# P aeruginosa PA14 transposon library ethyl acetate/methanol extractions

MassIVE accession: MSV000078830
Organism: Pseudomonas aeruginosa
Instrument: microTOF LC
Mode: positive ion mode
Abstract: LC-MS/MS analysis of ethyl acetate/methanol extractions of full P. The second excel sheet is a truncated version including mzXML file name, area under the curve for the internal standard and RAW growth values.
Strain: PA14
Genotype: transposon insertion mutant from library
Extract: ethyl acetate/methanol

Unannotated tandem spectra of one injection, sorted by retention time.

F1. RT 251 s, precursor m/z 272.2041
m/e | RA
---: | ---:
130.066 | 22
159.069 | 515
160.072 | 81
168.080 | 31
172.075 | 281
173.082 | 54
175.061 | 43
184.076 | 325
185.082 | 102
186.090 | 64
187.099 | 18
198.092 | 49
270.186 | 329
272.201 | 1000

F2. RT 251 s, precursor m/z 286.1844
m/e | RA
---: | ---:
146.062 | 105
156.081 | 93
158.061 | 207
159.067 | 728
160.077 | 135
162.055 | 270
172.075 | 299
175.062 | 436
183.067 | 163
184.076 | 653
185.080 | 134
186.083 | 171
188.069 | 128
198.091 | 662
199.099 | 149
202.086 | 95
212.107 | 162
286.181 | 1000

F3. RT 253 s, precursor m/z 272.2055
m/e | RA
---: | ---:
159.068 | 463
160.073 | 53
168.080 | 24
172.076 | 221
173.081 | 41
175.062 | 35
184.076 | 224
185.083 | 90
186.089 | 53
198.090 | 34
270.185 | 275
272.202 | 1000

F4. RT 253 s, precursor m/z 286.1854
m/e | RA
---: | ---:
146.059 | 67
158.059 | 229
159.068 | 518
160.074 | 77
162.055 | 179
172.075 | 216
175.063 | 255
183.069 | 93
184.075 | 478
185.083 | 124
186.080 | 124
188.070 | 114
198.092 | 399
199.095 | 75
202.085 | 57
212.104 | 71
226.123 | 64
286.181 | 1000

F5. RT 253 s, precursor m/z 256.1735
m/e | RA
---: | ---:
120.047 | 72
132.081 | 69
146.062 | 132
159.068 | 1000
160.068 | 122
172.074 | 776
173.083 | 72
174.057 | 76
175.063 | 457
184.071 | 62
185.084 | 62
186.056 | 873
187.068 | 62
188.071 | 339
201.075 | 63
202.086 | 86
230.097 | 69
256.173 | 182

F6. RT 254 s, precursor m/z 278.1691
m/e | RA
---: | ---:
146.061 | 124
147.066 | 102
175.062 | 1000
176.066 | 128
188.071 | 138
189.079 | 51
202.086 | 159
216.101 | 34
276.159 | 261

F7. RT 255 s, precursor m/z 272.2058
m/e | RA
---: | ---:
158.061 | 16
159.068 | 395
160.072 | 51
168.080 | 24
172.077 | 174
173.083 | 41
175.063 | 46
184.076 | 182
185.083 | 84
186.090 | 57
188.074 | 13
198.092 | 21
270.187 | 230
272.203 | 1000

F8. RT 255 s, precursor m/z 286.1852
m/e | RA
---: | ---:
158.061 | 128
159.068 | 593
160.075 | 114
162.055 | 197
172.077 | 233
174.057 | 69
175.063 | 203
183.068 | 132
184.076 | 644
185.083 | 141
186.081 | 147
188.070 | 91
198.092 | 681
199.096 | 131
212.108 | 81
226.123 | 77
240.140 | 74
286.181 | 1000

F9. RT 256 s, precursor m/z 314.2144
m/e | RA
---: | ---:
156.101 | 344
159.068 | 951
160.074 | 262
162.060 | 656
172.078 | 336
174.054 | 615
175.059 | 1000
176.076 | 311
184.074 | 779
185.080 | 623
186.087 | 344
188.066 | 566
198.091 | 410
199.107 | 271
210.083 | 303
245.108 | 287
299.219 | 303
312.191 | 336

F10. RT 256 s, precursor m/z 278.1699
m/e | RA
---: | ---:
146.061 | 99
147.067 | 45
175.063 | 1000
176.068 | 97
178.049 | 41
188.071 | 127
189.075 | 61
202.087 | 197
203.090 | 47
276.160 | 332

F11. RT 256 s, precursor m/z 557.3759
m/e | RA
---: | ---:
202.086 | 60
254.243 | 40
260.162 | 46
270.184 | 566
271.193 | 224
272.199 | 574
273.204 | 109
277.148 | 41
284.186 | 60
285.205 | 51
286.182 | 1000
287.184 | 63
288.195 | 234
291.072 | 46
365.381 | 60
516.092 | 38
541.152 | 38
550.534 | 67

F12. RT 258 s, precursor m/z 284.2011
m/e | RA
---: | ---:
146.059 | 187
158.061 | 180
159.067 | 414
160.074 | 182
171.068 | 132
172.074 | 389
174.056 | 158
175.064 | 321
183.068 | 142
184.075 | 813
185.083 | 129
186.059 | 249
188.069 | 140
196.077 | 148
198.092 | 1000
212.107 | 186
240.137 | 302
284.202 | 147
